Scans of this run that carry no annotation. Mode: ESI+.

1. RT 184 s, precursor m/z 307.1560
strong (>30%): 99.0833 105.0726 123.0803 139.1098 143.1009 183.1047 205.0771 213.0917 222.0946 231.1297 235.0848 243.0308 243.1145 249.1086 253.1766 287.1653 289.1417 305.1329

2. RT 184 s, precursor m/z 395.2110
strong (>30%): 107.0837 135.0780 162.0681 165.0761 167.0694 178.1113 201.0408 209.0508 227.0942 231.0994 249.0023 266.0695 347.2032 377.1017 378.1255 393.1474 393.1841 393.2981

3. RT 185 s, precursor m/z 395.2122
strong (>30%): 102.0681 105.0706 133.0822 157.0158 180.0774 193.1223 230.1214 242.1113 247.8994 253.0565 253.1385 262.1472 312.9334 331.1815 334.2712 345.2650 355.3602 374.2157

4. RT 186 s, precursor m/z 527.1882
strong (>30%): 181.0494 185.0832
medium (5-30%): 125.0696 140.0450 153.0545 165.1375 182.0506 183.0591 199.0617 200.0659 265.1786 325.0877 331.1525 335.1915 343.0981 350.8658 430.9494 525.2704

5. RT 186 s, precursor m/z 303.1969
strong (>30%): 129.0652 130.0493 147.0751 267.1612 268.1541 285.1808
medium (5-30%): 111.1139 139.1124 148.0812 156.1366 174.1474 209.1156 231.1418 240.1600 249.1458 285.2762 286.1783 287.1931

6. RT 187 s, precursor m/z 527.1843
strong (>30%): 181.0485 199.0586 343.1009
medium (5-30%): 131.8784 140.0462 153.0526 154.0596 171.0633 182.0508 183.0482 184.0701 185.0804 186.0814 265.1380 325.0936 331.1632 344.1073 433.6775

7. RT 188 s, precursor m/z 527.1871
strong (>30%): 181.0496
medium (5-30%): 110.0398 139.0839 147.0447 153.0552 182.0531 185.0795 199.0586 211.1776 268.0709 325.0866 343.1019 344.1053 345.1133 443.4072 451.0213 524.7856 525.2671

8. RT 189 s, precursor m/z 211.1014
strong (>30%): 149.0593
medium (5-30%): 105.0343 123.0428 150.0617 209.1103
weak (<5%): 103.0384 111.1327 125.0601 133.9781 149.0975 151.1118 155.0735 166.1199 171.0685 181.0524 193.0690 193.1277 199.0070

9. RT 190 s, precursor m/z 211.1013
strong (>30%): 149.0603
medium (5-30%): 105.0323 150.0646 191.1023
weak (<5%): 95.0466 98.9824 121.1003 153.0943 161.0396 163.0465 175.0255 175.1149 180.0907 181.1006 191.1628 205.0316 209.1169 209.1572

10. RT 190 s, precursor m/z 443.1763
strong (>30%): 233.0766
medium (5-30%): 105.0726 111.0846 131.0464 151.0716 167.9958 196.0230 199.0744 233.1120 234.0794 255.1131 267.0863 286.0715 295.0486 373.2278 399.2386 404.3476 404.7435

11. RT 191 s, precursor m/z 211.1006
strong (>30%): 105.0325 149.0598
medium (5-30%): 106.0382 125.0957 150.0631 151.0741
weak (<5%): 123.0804 125.0468 145.1009 151.1097 163.1100 164.1171 169.0567 170.0611 191.1057 193.1195 195.1038 196.1316

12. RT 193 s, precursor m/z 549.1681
strong (>30%): 181.0497 233.0750 337.1026
medium (5-30%): 143.0938 183.0536 200.9667 226.1215 325.0841 338.1161 339.1981 369.1484 428.1966 456.1067 470.1356 490.6676 520.6312 525.9889 526.9947

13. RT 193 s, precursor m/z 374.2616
strong (>30%): 115.0546 138.9832 153.1214 167.0694 172.1415 176.1214 201.0907 202.1042 260.0589 297.1675 301.9181 317.2209
medium (5-30%): 133.1004 140.9967 145.0482 199.1686 282.1841 313.1302

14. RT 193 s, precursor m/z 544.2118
strong (>30%): 181.0486 343.1012
medium (5-30%): 154.0604 182.0514 185.0798 187.0862 199.0584 211.0996 241.0759 267.1538 275.0932 325.0847 333.1691 335.1842 337.1064 344.1045 499.0130 526.2808

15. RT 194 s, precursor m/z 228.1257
strong (>30%): 149.0597
medium (5-30%): 105.0329 105.0685 109.1007 149.1230 150.0616 153.0894 158.9949 163.9373 167.1388 174.0458 174.1402 174.9755 191.1059 204.9689 209.1532 211.0907 211.1343

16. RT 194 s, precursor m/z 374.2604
strong (>30%): 125.0601 144.1015 147.0424 149.0623 171.1394 194.0655 197.0822 199.1683 212.0858 220.0992 221.0943 233.0773 237.1470 279.1498 298.0992 298.2537 329.0897 345.1319

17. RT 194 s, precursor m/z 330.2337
strong (>30%): 99.0398 105.0318 123.0826 149.0609 157.0257 157.0481 169.1223 181.0551 200.1559 211.0766 211.1054 213.1120 230.0067 241.1161 254.2026 259.1236 271.1505 324.9301

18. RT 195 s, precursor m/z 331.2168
strong (>30%): 115.0546 125.0579 149.0593 150.0640 154.0947 169.1185 175.1096 188.1155 229.9875 235.1275 239.2334 255.0496 263.1685 272.0799 279.1962 297.2142 299.1780 321.9480

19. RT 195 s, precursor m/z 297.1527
strong (>30%): 257.2452
medium (5-30%): 107.0482 107.0854 121.0989 131.0472 131.9743 139.1098 166.0789 167.0720 184.1419 239.2325 239.2673 249.1467 258.2510 275.2590 279.1350 295.1833 297.1484

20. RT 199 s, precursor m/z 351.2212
strong (>30%): 116.0719 151.0935 191.0637 191.1022 193.2188 201.0738 221.0647 235.0944 242.0306 273.1697 293.1339 334.1873 349.1632 349.1964
medium (5-30%): 102.0118 136.0873 143.0842 175.0754

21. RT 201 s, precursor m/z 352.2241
strong (>30%): 109.9852 121.0990 125.0980 144.1136 146.1037 187.0972 204.8894 205.0602 209.0883 235.0954 293.1418 295.2947 302.1637 307.1329 315.1901 328.1421 333.2039 350.2011

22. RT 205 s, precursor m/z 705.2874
strong (>30%): 181.0494 343.0994
medium (5-30%): 131.0510 137.0601 140.0446 167.0463 182.0511 199.0587 254.0569 259.1685 317.1750 325.0937 327.1540 328.1762 344.1030 345.1664 490.7558 589.2447

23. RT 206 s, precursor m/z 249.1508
strong (>30%): 105.0644 111.1139 112.1137 112.9890 117.9991 119.0857 165.0020 165.0506 166.0764 167.1054 183.0347 191.0390 205.1271 206.1233 212.1060 225.1091 229.2083 247.1267

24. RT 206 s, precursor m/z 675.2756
strong (>30%): 151.0395 181.0494 313.0900
medium (5-30%): 110.0372 137.0596 140.0427 151.0731 152.0397 169.0488 182.0517 199.0593 285.1139 295.0792 314.0961 327.1583 331.1549 343.1052 345.1723

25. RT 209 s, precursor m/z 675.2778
strong (>30%): 151.0386 152.0406 313.0903
medium (5-30%): 123.0385 137.0595 151.0775 169.0502 181.0497 277.0707 295.0800 314.0938 327.1585 338.1097 345.1735 361.1552 365.2001 419.4990 673.2476

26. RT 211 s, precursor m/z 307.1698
strong (>30%): 116.1084 129.0535 131.0453 135.0769 151.0471 169.0568 173.1290 179.1075 181.0497 191.1435 229.0867 233.0955 253.1418 271.1559 273.1827 289.1588 290.1349 291.1888

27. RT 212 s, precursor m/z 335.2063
strong (>30%): 162.0209
medium (5-30%): 137.0620 144.0110 153.0352 164.0180 168.9816 172.1441 238.0847 241.9595 249.1467 265.0748 300.1639 315.1951 318.1720 319.1863 330.9388 333.2077 333.2484

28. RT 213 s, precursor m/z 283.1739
strong (>30%): 107.0481 129.0654 130.0497 139.1105 147.0766 268.1510
medium (5-30%): 111.1191 117.0910 123.1135 148.0809 156.1385 187.1714 189.1295 194.1597 222.1451 239.0890 239.1736 265.1445

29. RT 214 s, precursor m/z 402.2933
strong (>30%): 400.2654
medium (5-30%): 141.0912 144.0729 169.0618 174.0746 176.0650 177.1096 197.1504 217.0863 244.2256 265.0886 297.2485 305.1047 328.2607 329.9270 357.9131 383.1436 385.1789

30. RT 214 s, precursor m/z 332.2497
strong (>30%): 105.0319 109.1070 126.0627 145.0509 149.0568 162.0218 167.0695 189.1115 211.9788 214.0913 254.0632 257.1337 259.1333 275.0659 286.1456 299.1528 313.1704 318.1721

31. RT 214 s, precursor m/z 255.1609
strong (>30%): 103.0718 111.0783 121.1011 131.0055 153.0183 163.0745 164.0585 170.0464 176.1293 177.1018 178.1007 187.1651 188.9673 198.0435 211.0304 223.0468 238.1063 253.1183

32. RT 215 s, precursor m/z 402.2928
strong (>30%): 400.2674
medium (5-30%): 124.0815 145.0490 167.0710 177.1102 183.1020 217.0857 225.1845 245.1398 332.1118 341.9366 349.1959 351.1237 383.1463 384.1497
weak (<5%): 123.0822 163.0440 339.1211

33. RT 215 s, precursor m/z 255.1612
strong (>30%): 112.9679 127.1072 131.1056 145.1224 159.1404 165.0148 170.0457 173.1516 177.1228 178.1031 195.1721 213.1108 213.9274 215.2097 219.2093 237.2156 247.0767 253.1481

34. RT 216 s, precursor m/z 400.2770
strong (>30%): 125.0979 160.0797 163.0389 165.0877 197.1534 229.0668 241.1345 245.1024 267.1375 329.9196 344.2791 347.9519 365.2293 367.2431 383.1350 384.1532 385.2271 398.2369

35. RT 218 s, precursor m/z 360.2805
strong (>30%): 105.0323 109.0965 123.1156 163.0754 164.0773 283.1883 325.1988 343.2284
medium (5-30%): 142.0681 179.0675 189.1285 193.1414 239.0243 239.1442 253.1606 272.1683 283.0362 358.2612

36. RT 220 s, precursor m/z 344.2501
strong (>30%): 105.0330 110.0769 115.0802 141.1277 163.0737 164.0814 181.0442 182.0609 200.1530 207.0949 211.1805 225.1599 285.1706 292.1869 309.1673 311.2163 327.2456 329.2844

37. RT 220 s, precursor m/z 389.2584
strong (>30%): 127.1117 147.0375 161.0598 173.1368 189.0875 195.1082 197.1212 198.0602 217.0804 225.0733 225.1509 235.1184 294.1340 295.0963 339.1190 340.2845 345.2426 387.2276

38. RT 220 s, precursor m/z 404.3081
strong (>30%): 107.0854 121.1010 145.0419 155.1032 197.1156 201.0541 207.0720 245.1647 287.2091 305.1116 305.9491 321.1743 335.9415 341.9259 347.9334 353.9447 400.8451 402.2758

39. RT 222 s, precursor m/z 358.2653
strong (>30%): 105.0309 144.1002 151.1481 162.0212 163.0729 164.0761 179.0492 179.1436 184.0723 197.1504 299.1824 323.1822 329.1088
medium (5-30%): 98.0667 239.1689 258.1084 263.1620 300.1849

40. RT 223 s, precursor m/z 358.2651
strong (>30%): 163.0743 179.0467 179.1449 184.0725 215.1602 356.2444
medium (5-30%): 98.9844 105.0371 144.0998 151.1484 162.0215 185.0786 197.1534 269.1730 279.2306 297.1721 299.1832 307.1885

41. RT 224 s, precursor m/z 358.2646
strong (>30%): 104.1051 105.0344 111.0789 151.1474 163.0752 179.0448 179.1432 184.0727 197.1558 215.1617 299.1838 356.2408
medium (5-30%): 116.0163 123.1179 129.0784 144.1031 325.1893 333.1268

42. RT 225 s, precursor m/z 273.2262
strong (>30%): 255.2103
medium (5-30%): 105.0671 131.0831 133.1013 135.1183 145.0989 147.1151 159.1160 173.1348 185.1328 199.1486 201.1640 214.1697 227.1778 256.2140
weak (<5%): 107.0838 109.0998 148.1193

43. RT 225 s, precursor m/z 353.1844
strong (>30%): 351.2122
medium (5-30%): 94.0760 105.0657 123.1156 128.0594 143.0818 149.0951 203.0577 235.1244 255.2104 256.2133 263.1265 309.2651 316.1948 335.1840
weak (<5%): 127.0512 130.0083 161.1279

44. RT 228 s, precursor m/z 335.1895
strong (>30%): 94.0664 119.0879 127.1094 146.1156 191.1049 218.1684 221.1228 251.1843 255.2147 274.9569 277.0576 280.1970 283.0764 297.0565 298.2021 301.1723 333.1634 333.2001

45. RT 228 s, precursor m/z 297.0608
strong (>30%): 257.2485 275.2574
medium (5-30%): 100.0454 107.0813 109.0978 117.0900 123.0406 129.0657 164.1450 167.1465 171.1699 209.1188 239.2351 240.2423 258.2496 276.2632 277.1833 280.0639

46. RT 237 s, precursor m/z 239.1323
strong (>30%): 105.0335 163.0748
medium (5-30%): 95.0872 106.0326 123.0472 163.0414 164.0761 167.0308 191.0583 197.1295 209.1169 211.1256 237.1031

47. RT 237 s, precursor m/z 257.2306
strong (>30%): 105.0326 163.0749 201.1634 257.2276
medium (5-30%): 92.0602 106.0367 109.0996 120.0902 121.1042 123.1168 133.1044 135.1180 147.1144 149.1337 157.0480 161.1310 164.0779 175.1478

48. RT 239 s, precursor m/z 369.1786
strong (>30%): 213.1630 253.1945 271.2039
medium (5-30%): 105.0718 117.0706 134.1046 142.0778 143.0844 145.1017 155.0867 157.0987 167.0829 182.1099 197.1308 225.1651 254.1958 351.1624 367.2057

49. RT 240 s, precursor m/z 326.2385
strong (>30%): 285.2762
medium (5-30%): 105.0358 109.1007 111.0394 137.1297 139.1110 144.0967 165.1297 171.1230 205.1311 223.1280 267.1579 267.2665 268.2727 286.2811 291.1992 301.0619 303.2881

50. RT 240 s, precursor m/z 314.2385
strong (>30%): 255.1587
medium (5-30%): 144.1002 149.0591 153.1265 171.1374 256.1614
weak (<5%): 163.0667 172.1391 212.1957 257.1609 270.2333 271.2052 281.1744

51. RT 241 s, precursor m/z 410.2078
strong (>30%): 253.1932 271.2027 351.1619
medium (5-30%): 105.0742 133.1004 147.1160 157.1026 171.1174 183.1172 197.1316 213.1624 254.1986 255.2072 272.2068 295.0983 311.1321 352.1660 369.1666

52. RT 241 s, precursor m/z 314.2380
strong (>30%): 255.1588
medium (5-30%): 149.0610 153.1262 171.1363 256.1609 257.1611
weak (<5%): 144.1015 145.0959 150.0615 161.0932 172.1398 187.1459 189.1547 212.1995 230.1150 272.2634 281.1714 289.2745

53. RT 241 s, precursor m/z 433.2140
strong (>30%): 109.1027 111.0439 137.0566 142.9343 155.0697 217.1008 227.1285 231.1254 245.1402 277.1799 311.1980 349.1804 360.2637 363.2131 401.2132 413.2106 430.3159 431.3113

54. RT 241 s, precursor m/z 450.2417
strong (>30%): 433.2051
medium (5-30%): 155.0700 253.1933 413.2185 434.2089 435.2184 447.2919 448.2949 450.2425
weak (<5%): 111.0415 122.0370 147.1170 156.0792 167.0719 203.0860 245.1677 261.1082 448.2364

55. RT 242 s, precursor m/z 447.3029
strong (>30%): 433.2048
medium (5-30%): 155.0705 217.1144 221.1149 290.2630 386.9442 413.2184 434.2062
weak (<5%): 105.0705 119.0855 211.1476 217.0568 227.1779 263.1167 290.1512 357.2286 389.1761 429.2643

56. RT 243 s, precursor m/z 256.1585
strong (>30%): 163.0750
medium (5-30%): 105.0327 117.0904 164.0784 239.1262
weak (<5%): 95.0896 106.0367 111.0803 123.0457 135.1219 145.0677 145.1271 163.1505 166.0661 181.0946 186.1003 187.1670 225.0733

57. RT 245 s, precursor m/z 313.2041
strong (>30%): 149.0578 149.0962 217.0334 257.1716 275.1975
medium (5-30%): 117.0701 117.9969 153.0967 163.1074 167.0205 193.1939 212.2044 230.1453 239.1227 248.0088 275.2459 287.1046 295.2298

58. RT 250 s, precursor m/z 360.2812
strong (>30%): 105.0338 109.1028 116.0120 129.0670 144.1039 151.0740 151.1204 163.0744 164.0788 193.7719 214.1784 236.9939 283.1926 284.1929 301.2008 318.1387 327.1737 358.2619

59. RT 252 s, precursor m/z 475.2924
strong (>30%): 279.2315 297.2420
medium (5-30%): 141.0911 197.1518 261.1135 261.2179 262.2255 277.1465 280.2328 283.1533 298.2456 409.2073 443.2597 458.2589 459.2700 460.2713 460.3069 473.2478

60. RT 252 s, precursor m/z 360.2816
strong (>30%): 163.0742
medium (5-30%): 96.0532 123.0428 136.1244 145.0472 163.0262 175.1254 205.0884 213.0451 217.1858 237.1009 247.1641 269.1928 277.1436 283.2503 299.0850 303.0798 326.2285

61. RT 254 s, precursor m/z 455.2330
strong (>30%): 110.0642 122.0765 142.9414 147.0470 159.1101 177.1146 183.1072 207.1033 211.0965 227.1299 240.1258 251.0203 265.1166 273.1793 376.2268 415.1445 437.2200 453.3010

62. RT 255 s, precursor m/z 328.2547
strong (>30%): 269.1750
medium (5-30%): 125.0956 149.1326 161.1429 167.1427 185.1537 186.1609 226.2156 227.2202 267.2673 270.1801 285.2770 286.2791 303.2932 304.2908 318.6564
weak (<5%): 117.0571 177.0866

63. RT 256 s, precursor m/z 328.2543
strong (>30%): 226.2166 269.1744 285.2780
medium (5-30%): 98.1061 123.0803 141.0887 149.0670 167.1409 184.0770 205.1965 221.1237 227.2246 228.2229 244.1570 270.1767 286.2804 289.0279 303.2911

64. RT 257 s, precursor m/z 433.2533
strong (>30%): 227.1265 245.1376 255.2100 415.2322 416.2379 431.2386
medium (5-30%): 125.0948 146.1045 159.1152 171.0992 189.1109 228.1294 246.1433 256.2137 397.2228 398.2220 417.2326 433.2530

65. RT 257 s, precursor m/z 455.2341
strong (>30%): 105.0725 111.0803 133.0889 179.1046 209.1513 251.0992 251.1244 267.1099 285.2677 363.6908 379.9755 401.1778 403.2128 404.2675 418.2454 435.2852 439.1935 453.2472

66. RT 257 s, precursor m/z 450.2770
strong (>30%): 227.1277 245.1399 397.2199 415.2304 416.2342
medium (5-30%): 125.0965 126.0960 135.0765 141.1667 227.0971 246.1461 255.2081 285.2803 293.1357 369.2093 398.2345 399.2414 448.2372

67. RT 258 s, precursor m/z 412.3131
strong (>30%): 100.1110 125.0934 143.1047 163.1074 164.1119 169.0332 187.0616 190.1168 196.1259 215.1749 227.1279 243.9334 253.1480 377.1903 384.9172 393.2664 397.2246 410.2295

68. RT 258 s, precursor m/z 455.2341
strong (>30%): 144.0561 145.0649 149.0574 176.0923 189.0219 189.0935 218.0950 241.0710 244.0888 251.9727 261.1117 285.2769 299.1508 383.1874 401.1742 416.1508 451.5408 452.2758

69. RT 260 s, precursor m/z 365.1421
strong (>30%): 107.0463 123.1178 127.1109 161.0597 167.0308 168.0911 176.1319 185.1117 191.0473 209.1514 238.1399 271.1722 285.2750 288.1432 289.1870 318.1848 349.2660 363.2156

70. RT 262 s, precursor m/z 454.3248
strong (>30%): 101.0561 111.0467 146.0963 147.0615 147.0874 159.1001 173.1340 187.0833 199.0630 231.1657 269.1525 285.1673 285.2681 367.1937 410.1528 419.2501 422.8769 435.2891

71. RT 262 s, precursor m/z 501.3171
strong (>30%): 464.2822
medium (5-30%): 105.0704 133.0836 137.0616 175.1297 177.1120 193.0999 221.1384 233.1758 243.1545 277.0971 291.2155 323.2618 349.2546 358.2401 465.2852 483.3531 485.3651

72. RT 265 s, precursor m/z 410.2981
strong (>30%): 105.0705 123.1090 127.1117 135.1173 143.0723 205.0799 211.0678 225.1062 229.1180 240.1661 269.1005 295.0758 339.1852 345.0579 351.2118 390.1187 407.2442 408.2690

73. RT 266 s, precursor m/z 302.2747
strong (>30%): 266.2476
medium (5-30%): 183.1715 234.2206 236.2363 248.2411 249.2194 264.2313 267.2495 284.2566
weak (<5%): 95.0860 97.0985 105.0705 109.1035 115.9627 120.9938 237.2437 265.2320 284.9392

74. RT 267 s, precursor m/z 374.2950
strong (>30%): 374.2896
medium (5-30%): 109.0979 135.1173 147.0809 168.0988 171.0945 189.1613 197.0737 199.1276 221.1681 243.1051 261.1115 263.1748 297.2095 332.2203 337.2025 372.2221 372.2751

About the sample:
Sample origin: Homo sapiens
Acquired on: maXis
Sample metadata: material: skin swab
Study: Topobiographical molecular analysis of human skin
